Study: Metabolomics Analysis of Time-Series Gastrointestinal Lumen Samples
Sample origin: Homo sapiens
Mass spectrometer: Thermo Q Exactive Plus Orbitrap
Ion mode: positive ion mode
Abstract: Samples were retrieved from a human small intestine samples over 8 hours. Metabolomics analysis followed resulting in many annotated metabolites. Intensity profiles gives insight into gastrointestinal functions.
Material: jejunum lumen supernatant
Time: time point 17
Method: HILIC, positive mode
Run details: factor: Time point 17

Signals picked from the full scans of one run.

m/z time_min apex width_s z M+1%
153.0662 2.47 7.7e5 7 - -
60.0447 2.48 9.5e5 3 - -
101.0793 2.49 6.4e5 9 - -
74.0966 2.49 2.1e6 2 - -
77.0387 2.49 1.7e6 5 1 7
88.1122 2.50 8.9e5 4 - -
144.9825 2.51 1.5e6 7 - -
123.1004 2.52 7.1e5 2 - -
60.0447 2.52 7.3e5 1 - -
198.1772 2.52 2.2e5 2 - -
188.1074 2.54 2.4e5 3 - -
144.9825 2.55 1.5e6 13 - -
214.0349 2.55 5.6e5 4 1 6
74.0966 2.56 2.1e6 5 - -
434.3274 2.56 1.6e6 6 1 27
416.3168 2.56 1.5e6 6 1 27
479.3855 2.56 1.2e6 6 1 31
77.0388 2.57 1.6e6 9 - -
88.1123 2.57 8.8e5 6 - -
214.1469 2.57 5.9e5 6 - -
456.3095 2.57 3.8e5 6 1 28
60.0447 2.59 8.9e5 2 - -
214.1445 2.59 4.1e5 2 - -
266.1028 2.60 2.0e5 5 - -
74.0966 2.61 1.9e6 6 - -
60.0447 2.61 7.8e5 1 - -
214.0325 2.61 5.6e5 5 - -
96.0446 2.63 9.1e5 1 - -
130.1593 2.63 8.2e5 1 - -
298.0976 2.64 3.9e5 4 1 19
60.0447 2.65 9.2e5 6 - -
432.3886 2.70 2.3e5 82 - -
74.0966 2.71 2.0e6 1 - -
163.1332 2.74 1.1e6 60 - -
214.1491 2.74 5.3e5 2 - -
60.0447 2.74 8.6e5 7 - -
214.0297 2.74 3.4e5 2 - -
174.0917 2.75 4.3e5 3 1 13
570.3109 2.76 1.5e6 7 1 34
214.0326 2.76 5.8e5 8 - -
293.1866 2.76 3.8e5 3 1 21
130.1594 2.80 1.4e6 4 - -
186.1130 2.81 1.2e6 6 1 9
88.1123 2.82 8.5e5 3 - -
151.0618 2.82 2.3e5 7 - -
176.1073 2.83 2.1e5 4 - -
135.1019 2.86 7.6e5 2 - -
60.0447 2.86 8.5e5 3 - -
88.1123 2.86 8.2e5 1 - -
61.0400 2.87 1.2e6 18 - -
214.1022 2.87 9.6e5 39 - -
135.1019 2.87 7.1e5 16 - -
214.1462 2.87 5.5e5 8 - -
89.0599 2.87 2.0e5 25 - -
194.0818 2.89 1.3e6 7 1 10
214.0344 2.89 5.6e5 2 - -
214.1501 2.90 4.7e5 4 - -
144.9825 2.91 1.5e6 10 - -
62.0432 2.92 1.3e6 3 - -
72.0809 2.93 2.3e5 33 - -
274.1227 2.93 2.1e6 5 1 14
77.0388 2.93 1.6e6 8 - -
62.0369 2.93 1.3e6 3 - -
534.3470 2.94 2.2e6 10 - -
74.0966 2.94 2.1e6 7 - -
62.0433 2.94 1.8e6 4 - -
150.0587 2.94 8.3e5 5 - -
86.0602 2.94 6.7e5 6 - -
214.0314 2.94 5.4e5 4 - -
339.3459 2.94 4.8e5 10 - -
398.3750 2.94 3.5e5 6 - -
102.0664 2.95 2.0e5 4 - -
274.2748 2.96 5.8e5 4 1 17
184.0609 2.96 4.5e5 22 - -
535.3504 2.97 6.3e5 8 - -
481.2990 2.97 4.3e5 7 1 36
539.3023 2.97 2.0e5 15 - -
162.0553 2.98 4.6e5 9 1 7
60.0447 2.99 8.2e5 7 - -
74.0965 3.00 1.9e6 2 - -
102.1280 3.00 1.4e6 20 - -
214.0294 3.01 3.6e5 3 - -
77.0388 3.03 1.4e6 3 - -
95.0493 3.03 3.8e5 23 - -
198.1816 3.03 2.1e5 2 - -
88.1122 3.03 9.1e5 7 - -
101.0793 3.03 6.3e5 23 - -
570.3109 3.04 2.4e6 7 1 32
74.0966 3.04 1.9e6 2 - -
562.3785 3.04 3.2e5 6 1 26
465.3333 3.04 2.7e5 12 1 25
60.0447 3.05 8.8e5 6 - -
214.0334 3.06 5.8e5 11 - -
88.1123 3.07 9.3e5 4 - -
116.1436 3.07 2.6e5 100 - -
242.0125 3.08 5.1e5 12 - -
207.1787 3.08 3.0e5 4 - -
184.0973 3.08 2.5e5 7 - -
431.3852 3.09 7.1e5 14 1 33
89.0599 3.09 2.2e5 8 - -
279.1711 3.11 7.5e5 4 1 16
214.1503 3.11 4.2e5 2 - -
141.0007 3.13 2.6e6 54 - -
77.0387 3.13 1.6e6 4 - -
60.0447 3.13 8.1e5 4 - -
214.0356 3.14 4.3e5 2 - -
118.0655 3.14 2.5e6 1 - -
88.1123 3.14 8.2e5 2 - -
214.1491 3.14 5.6e5 3 - -
74.0966 3.15 2.0e6 10 - -
77.0387 3.18 1.7e6 4 - -
102.1280 3.18 1.4e6 12 - -
88.1123 3.18 9.1e5 6 - -
144.9825 3.18 1.5e6 19 - -
89.0599 3.21 2.3e5 19 - -
60.0447 3.22 8.0e5 3 - -
105.0338 3.22 2.4e5 6 - -
180.0660 3.23 4.8e5 5 - -
61.0400 3.23 1.2e6 1 - -
214.0364 3.23 2.5e5 2 - -
60.0447 3.25 8.1e5 2 - -
74.0966 3.25 1.8e6 2 - -
92.0371 3.25 2.6e5 3 - -
88.1123 3.26 8.1e5 2 - -
61.0400 3.27 1.1e6 3 - -
214.0302 3.27 4.4e5 2 - -
91.0694 3.28 8.4e5 2 - -
198.1770 3.28 2.2e5 4 - -
77.0388 3.29 1.6e6 7 1 8
426.3586 3.29 7.8e5 5 1 30
214.0332 3.29 6.2e5 38 - -
91.0694 3.29 1.6e6 2 - -
88.1123 3.30 8.7e5 4 - -
124.0872 3.30 4.3e5 51 - -
150.1354 3.30 2.5e5 3 - -
214.1462 3.31 6.1e5 8 - -
91.0694 3.32 2.2e6 2 - -
61.0400 3.32 9.2e5 9 - -
149.1368 3.32 3.3e5 6 - -
146.1179 3.33 1.3e6 2 1 10
146.1179 3.35 1.5e6 3 1 9
60.0447 3.35 8.7e5 9 - -
191.0708 3.35 3.6e5 7 - -
86.0966 3.35 2.7e5 4 - -
266.1029 3.36 6.5e5 7 - -
214.1488 3.36 5.9e5 8 1 12
214.0710 3.37 2.6e5 26 - -
88.1123 3.38 8.8e5 3 - -
77.0387 3.41 1.7e6 3 - -
214.0299 3.41 5.1e5 4 - -
424.3428 3.41 3.4e5 6 1 36
431.3847 3.41 7.1e5 9 - -
570.3108 3.42 3.5e5 7 1 33
92.0371 3.43 2.9e5 9 - -
214.0295 3.44 4.1e5 2 - -
101.0793 3.44 5.8e5 4 - -
400.3432 3.45 3.5e5 5 1 30
88.1123 3.46 8.4e5 4 - -
74.0966 3.47 1.9e6 2 - -
86.0602 3.47 2.1e5 6 - -
103.9558 3.47 2.0e5 40 - -
102.1280 3.48 1.4e6 7 - -
123.1000 3.48 8.4e5 5 - -
398.3275 3.49 3.6e5 7 - -
61.0400 3.49 7.8e5 2 - -
74.0966 3.50 1.9e6 3 - -
431.3929 3.51 1.3e6 5 1 30
319.1295 3.51 3.1e5 7 - -
74.0966 3.53 1.9e6 6 - -
61.0400 3.53 6.7e5 2 - -
77.0387 3.54 1.8e6 5 1 7
88.1123 3.54 8.8e5 5 - -
61.0400 3.54 6.7e5 3 - -
534.3471 3.54 6.4e5 14 - -
426.3586 3.54 3.7e5 5 1 30
101.0793 3.55 5.9e5 3 1 5
60.0447 3.57 8.1e5 5 - -
214.0357 3.57 4.0e5 2 - -
77.0387 3.59 1.7e6 1 - -
60.0447 3.59 8.8e5 8 - -
226.1193 3.59 6.4e5 7 1 15
214.1448 3.59 4.6e5 6 - -
212.1035 3.59 3.7e5 6 - -
61.0400 3.59 6.8e5 4 - -
123.1004 3.61 7.7e5 2 - -
431.3850 3.61 7.7e5 20 - -
342.2648 3.61 3.2e5 4 - -
242.1005 3.62 8.9e5 6 1 13
233.0929 3.62 2.5e5 8 1 14
214.1092 3.62 2.1e5 7 - -
77.0387 3.64 1.4e6 4 - -
214.0745 3.64 5.0e5 46 - -
116.1072 3.64 2.6e5 6 - -
394.2962 3.64 2.5e5 5 - -
432.3882 3.65 2.3e5 13 - -
74.0966 3.66 1.7e6 2 - -
358.2960 3.67 1.3e6 6 1 22
151.0969 3.67 6.6e5 5 - -
382.2962 3.67 3.9e5 5 1 29
403.3623 3.68 1.5e6 6 1 26
123.1004 3.69 7.0e5 2 - -
375.3306 3.70 2.5e6 6 1 24
214.0286 3.70 2.3e5 3 - -
214.1496 3.70 5.5e5 6 - -
356.2804 3.70 4.5e5 6 1 24
74.0966 3.71 1.8e6 2 - -
370.2961 3.71 1.6e6 7 1 23
61.0400 3.71 6.9e5 4 - -
372.3119 3.71 4.2e5 6 - -
465.3331 3.72 4.3e5 12 1 32
77.0388 3.73 1.4e6 6 - -
214.1449 3.74 4.6e5 3 - -
60.0447 3.75 8.5e5 3 - -
88.1123 3.76 8.8e5 1 - -
61.0400 3.76 5.9e5 14 - -
163.1332 3.76 1.1e6 15 - -
150.0917 3.76 2.3e5 7 - -
214.0297 3.78 3.8e5 2 - -
214.1488 3.79 5.7e5 8 - -
392.2797 3.79 3.0e5 6 1 34
103.1313 3.80 1.1e6 4 - -
89.0599 3.80 2.1e5 11 - -
111.0919 3.82 2.1e5 5 - -
139.0506 3.83 7.6e5 7 - -
60.0447 3.84 8.7e5 3 - -
368.2805 3.84 1.0e6 7 - -
369.2839 3.86 2.2e5 5 - -
188.1075 3.86 2.0e5 8 - -
495.3712 3.87 4.9e5 15 1 20
358.2961 3.88 1.0e6 7 1 25
382.2961 3.88 2.5e5 7 - -
214.0304 3.89 4.2e5 3 - -
506.3603 3.89 3.2e5 10 - -
375.3306 3.92 2.1e6 6 1 23
895.6067 3.92 9.7e5 9 1 51
112.0744 3.92 5.7e5 11 - -
112.0769 3.92 3.1e5 11 - -
371.2997 3.92 2.9e5 7 - -
372.3118 3.92 2.6e5 6 1 23
245.1866 3.92 4.5e5 6 1 19
77.0388 3.94 1.4e6 5 - -
479.3494 3.94 3.7e5 13 - -
142.0042 3.94 2.2e5 18 - -
74.0966 3.96 1.8e6 6 - -
88.1123 3.96 9.5e5 7 - -
214.1497 3.96 5.4e5 6 - -
151.0969 3.96 7.2e5 19 - -
60.0447 3.97 8.0e5 4 - -
392.2797 3.98 2.4e5 5 1 38
101.0793 3.99 6.5e5 27 - -
214.0335 4.00 6.2e5 26 - -
344.2805 4.01 6.7e5 5 - -
123.1000 4.02 7.3e5 9 - -
484.3642 4.02 5.5e5 20 - -
92.0371 4.02 3.3e5 2 - -
60.0447 4.03 8.4e5 3 - -
102.1280 4.05 2.3e6 4 - -
214.1450 4.05 5.0e5 6 - -
74.0966 4.05 1.7e6 6 - -
356.2804 4.05 9.3e5 5 1 20
369.2840 4.05 2.3e5 6 - -
118.0655 4.06 2.5e6 2 - -
88.1123 4.07 8.6e5 2 1 8
101.0793 4.08 5.9e5 1 - -
60.0447 4.09 9.1e5 6 1 4
88.1123 4.10 8.5e5 1 - -
358.2709 4.10 6.8e5 5 - -
77.0388 4.10 1.4e6 4 1 10
214.1445 4.10 4.1e5 3 - -
88.1123 4.12 9.3e5 2 - -
101.0793 4.12 5.9e5 4 - -
114.0916 4.12 4.3e5 120 - -
74.0966 4.13 1.8e6 5 1 6
102.1280 4.13 1.7e6 5 - -
360.2137 4.13 3.1e5 8 - -
89.0599 4.13 2.2e5 55 - -
405.2718 4.14 2.4e5 8 - -
214.0370 4.14 2.1e5 4 - -
135.1019 4.15 8.3e5 104 - -
214.0296 4.15 3.9e5 4 - -
101.0794 4.16 4.9e5 2 - -
60.0447 4.17 8.2e5 8 - -
124.0396 4.17 3.5e5 7 - -
392.2441 4.19 2.3e5 8 1 14
347.1862 4.20 3.1e5 8 1 25
118.1229 4.21 2.7e5 7 - -
214.0304 4.22 5.3e5 2 - -
61.0400 4.23 7.2e5 20 - -
342.2647 4.23 1.6e6 6 1 20
301.1192 4.23 3.4e5 19 - -
101.0793 4.24 6.5e5 39 - -
432.3118 4.24 2.1e5 9 - -
214.0337 4.24 6.0e5 8 - -
285.1243 4.25 1.5e6 16 1 13
284.1166 4.25 8.5e5 16 - -
123.1004 4.25 7.6e5 2 - -
283.1084 4.25 4.3e5 16 - -
151.0969 4.26 8.3e5 16 - -
137.0714 4.26 3.0e5 36 - -
214.0303 4.26 4.9e5 2 - -
214.1443 4.26 4.4e5 4 1 6
88.1123 4.28 1.3e6 9 - -
314.2332 4.28 2.5e5 9 1 24
74.0966 4.29 1.7e6 4 - -
144.9825 4.29 1.7e6 54 - -
257.1140 4.29 3.4e5 7 - -
141.0007 4.32 2.5e6 10 - -
88.1123 4.32 1.4e6 5 1 6
168.1235 4.32 3.4e5 66 - -
151.0969 4.33 8.7e5 4 - -
151.0969 4.35 8.9e5 30 - -
138.0554 4.35 2.7e5 5 - -
406.1872 4.36 2.6e5 8 - -
88.1123 4.36 1.2e6 7 - -
186.0766 4.36 2.5e5 5 - -
123.1004 4.39 8.0e5 3 - -
412.3069 4.39 4.8e5 6 - -
61.0400 4.39 6.6e5 24 - -
77.0388 4.40 1.6e6 13 - -
214.1447 4.41 5.0e5 5 - -
74.0966 4.41 1.7e6 3 - -
782.5710 4.41 2.2e5 12 1 52
105.0450 4.43 2.1e5 47 - -
302.2334 4.44 1.7e6 11 1 15
77.0388 4.44 1.6e6 5 - -
316.2491 4.45 8.7e5 9 1 19
287.1401 4.45 6.1e5 11 - -
506.2923 4.46 7.8e5 6 1 27
328.2491 4.46 2.3e6 9 1 22
484.3103 4.46 1.7e6 5 1 30
529.3683 4.46 1.0e6 5 1 33
237.0699 4.47 1.2e6 7 1 11
432.3886 4.47 2.5e5 32 - -
170.0605 4.48 3.6e5 5 - -
197.0673 4.48 2.7e5 5 - -
245.0926 4.49 7.0e5 5 1 21
286.1325 4.49 5.2e5 8 - -
485.3678 4.49 2.7e5 14 - -
784.5862 4.49 2.0e5 6 1 58
77.0387 4.50 1.6e6 2 - -
80.1343 4.50 7.7e5 6 1 3
338.2333 4.51 2.9e5 9 - -
123.1000 4.52 9.1e5 3 - -
484.3643 4.53 8.3e5 15 - -
512.3958 4.53 2.7e5 14 - -
77.0387 4.54 1.6e6 2 - -
314.2333 4.54 1.3e6 7 1 19
151.0618 4.54 2.9e5 6 - -
472.3045 4.55 1.5e6 7 1 28
386.2911 4.55 1.3e6 8 1 26
758.5711 4.55 1.1e6 10 - -
60.0447 4.55 9.3e5 16 - -
108.0757 4.57 2.0e5 6 - -
214.0711 4.58 3.0e5 14 - -
214.0304 4.60 5.9e5 13 - -
539.4070 4.60 3.7e5 5 1 33
450.3228 4.60 3.2e5 6 - -
60.0447 4.61 8.2e5 2 1 5
494.3484 4.61 6.1e5 6 1 27
125.0712 4.61 2.4e5 38 - -
358.2596 4.62 1.5e6 6 1 20
484.3103 4.63 1.7e6 3 1 27
77.0388 4.63 1.5e6 6 1 10
529.3681 4.63 9.6e5 4 1 30
759.5746 4.63 5.3e5 10 - -
123.1004 4.64 8.5e5 2 1 9
506.2923 4.64 5.4e5 4 1 33
760.5859 4.64 5.2e5 10 1 50
111.0919 4.64 3.2e5 56 - -
138.0917 4.64 2.7e5 44 - -
384.2754 4.64 2.5e5 11 - -
300.2178 4.65 5.0e5 6 - -
139.0505 4.65 4.7e5 4 - -
356.2438 4.65 2.9e5 5 - -
80.0496 4.66 2.8e5 155 - -
303.1711 4.66 2.2e5 9 - -
77.0387 4.67 1.6e6 2 1 10
214.1451 4.68 4.8e5 5 - -
314.1179 4.69 2.2e5 10 - -
205.0436 4.70 1.2e6 12 - -
252.1171 4.70 7.4e5 10 1 16
413.1109 4.70 3.1e5 5 1 24
208.0577 4.70 2.9e5 9 - -
270.1278 4.71 1.5e6 9 1 13
251.0491 4.71 1.0e6 12 - -
214.1483 4.71 6.6e5 8 - -
142.1230 4.71 3.6e5 4 - -
132.0685 4.71 3.4e5 6 - -
312.2178 4.71 2.3e5 8 - -
69.0449 4.71 1.9e6 3 1 2
77.0388 4.71 1.5e6 3 - -
88.1123 4.71 1.4e6 7 - -
223.0543 4.71 7.7e5 11 - -
121.9665 4.71 3.4e5 27 - -
224.0625 4.71 2.3e5 8 - -
72.0810 4.71 2.3e5 80 - -
247.0520 4.71 2.0e5 7 - -
123.1000 4.72 1.1e6 18 - -
60.0447 4.72 9.8e5 9 1 4
103.9558 4.72 3.6e5 30 - -
